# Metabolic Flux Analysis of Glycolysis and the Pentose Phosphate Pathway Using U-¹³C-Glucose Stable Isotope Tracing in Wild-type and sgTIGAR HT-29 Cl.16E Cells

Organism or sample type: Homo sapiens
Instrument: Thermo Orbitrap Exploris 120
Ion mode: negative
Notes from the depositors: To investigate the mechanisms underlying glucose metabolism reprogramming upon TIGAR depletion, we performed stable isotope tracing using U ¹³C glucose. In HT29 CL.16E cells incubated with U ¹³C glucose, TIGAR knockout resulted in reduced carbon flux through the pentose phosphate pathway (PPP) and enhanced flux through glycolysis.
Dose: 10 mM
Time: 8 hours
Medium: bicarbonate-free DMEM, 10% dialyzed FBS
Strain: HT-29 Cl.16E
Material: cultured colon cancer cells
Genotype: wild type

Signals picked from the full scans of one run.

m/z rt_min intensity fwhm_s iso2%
299.0264 0.41 2.7e5 5 -
534.2837 0.41 2.3e5 2 -
734.4603 0.41 2.1e5 4 -
372.2746 0.41 2.0e5 2 -
388.2527 0.41 2.0e5 2 -
712.4921 0.41 1.9e5 3 -
93.8458 0.41 1.9e5 4 -
299.2592 0.41 1.3e6 4 -
225.1860 0.41 1.2e6 2 -
842.5919 0.41 1.1e6 5 -
802.5600 0.41 8.6e5 4 -
168.9894 0.41 7.1e5 20 -
217.9765 0.41 6.9e5 1 -
742.5393 0.41 6.2e5 5 -
777.5479 0.41 4.7e5 4 -
73.0295 0.41 4.4e5 79 -
778.5866 0.41 3.9e5 4 -
672.4974 0.41 2.5e5 5 -
799.5850 0.41 2.4e5 3 -
319.2280 0.41 2.0e5 1 -
772.5634 0.41 1.8e5 4 -
195.1390 0.42 1.4e6 2 -
135.0452 0.42 1.4e6 1 -
239.1289 0.42 1.1e6 2 -
766.5410 0.42 6.1e5 5 -
736.5132 0.42 5.9e5 6 -
248.9733 0.42 5.0e5 2 -
688.4925 0.42 3.5e5 5 -
750.5274 0.42 3.1e5 3 -
283.2279 0.42 3.0e5 3 -
800.5937 0.42 2.9e5 2 -
358.2421 0.42 2.8e5 3 -
285.2436 0.42 2.7e5 4 -
234.9838 0.42 2.5e5 2 -
714.5078 0.42 1.2e6 4 30
841.5779 0.42 4.4e5 4 -
736.4922 0.42 3.3e5 4 -
822.6017 0.42 3.0e5 5 -
808.6205 0.42 2.9e5 5 -
801.5949 0.42 2.7e5 4 -
209.2039 0.42 2.2e5 1 -
281.1735 0.42 2.2e5 2 -
687.4800 0.42 2.1e5 4 -
128.0354 0.42 1.9e5 61 -
211.2106 0.42 1.8e5 1 -
151.0401 0.43 6.1e5 1 -
144.0455 0.43 6.1e5 1 -
207.1390 0.43 4.9e5 3 -
413.2091 0.43 3.2e5 4 -
686.4766 0.43 3.0e5 5 -
136.0166 0.43 2.9e5 1 -
350.2158 0.43 2.2e5 2 -
106.0411 0.43 2.2e5 1 -
225.1496 0.43 2.1e5 3 -
277.1809 0.43 2.1e5 2 -
197.0203 0.43 2.0e5 1 -
138.0197 0.43 1.8e6 1 -
121.0295 0.43 1.1e6 1 -
224.0564 0.43 4.6e5 1 -
349.1445 0.43 4.2e5 6 -
273.1708 0.43 3.0e5 2 -
141.0170 0.44 1.6e6 2 -
185.1547 0.44 1.6e6 1 -
94.0047 0.44 4.9e5 2 -
698.5134 0.44 2.5e5 4 -
255.1967 0.44 2.3e5 3 -
271.2279 0.44 1.6e6 4 -
311.2228 0.44 4.6e5 4 -
314.2160 0.44 4.4e5 3 -
328.1191 0.44 2.9e5 2 -
708.4457 0.44 2.3e5 4 -
197.1547 0.45 6.0e5 4 -
225.0720 0.45 3.1e5 2 -
537.3643 0.45 2.5e5 5 -
163.0335 0.45 2.0e5 1 -
249.1496 0.45 4.2e5 2 -
313.2385 0.45 3.0e5 4 -
241.1810 0.45 3.0e5 2 -
167.0614 0.45 1.8e5 1 -
277.1446 0.46 6.6e5 2 -
759.5659 0.46 6.0e5 6 -
84.9907 0.46 2.7e5 2 -
141.0170 0.46 1.7e6 1 -
230.9969 0.46 6.0e5 1 -
469.3648 0.46 1.9e5 5 -
183.0047 0.47 1.1e6 1 -
761.5818 0.47 1.1e6 5 -
183.1390 0.47 2.9e5 3 -
182.0095 0.47 2.1e5 1 -
227.1653 0.47 1.8e5 3 -
93.0094 0.47 1.4e6 1 -
608.3570 0.47 1.0e6 5 -
251.1653 0.47 2.7e5 3 -
162.9824 0.48 9.0e5 1 -
253.1234 0.48 3.4e5 2 -
371.0594 0.48 1.8e5 2 -
295.1340 0.48 4.7e5 3 -
135.0451 0.48 4.6e5 1 -
760.5693 0.48 2.9e5 5 -
283.1915 0.48 2.0e5 4 -
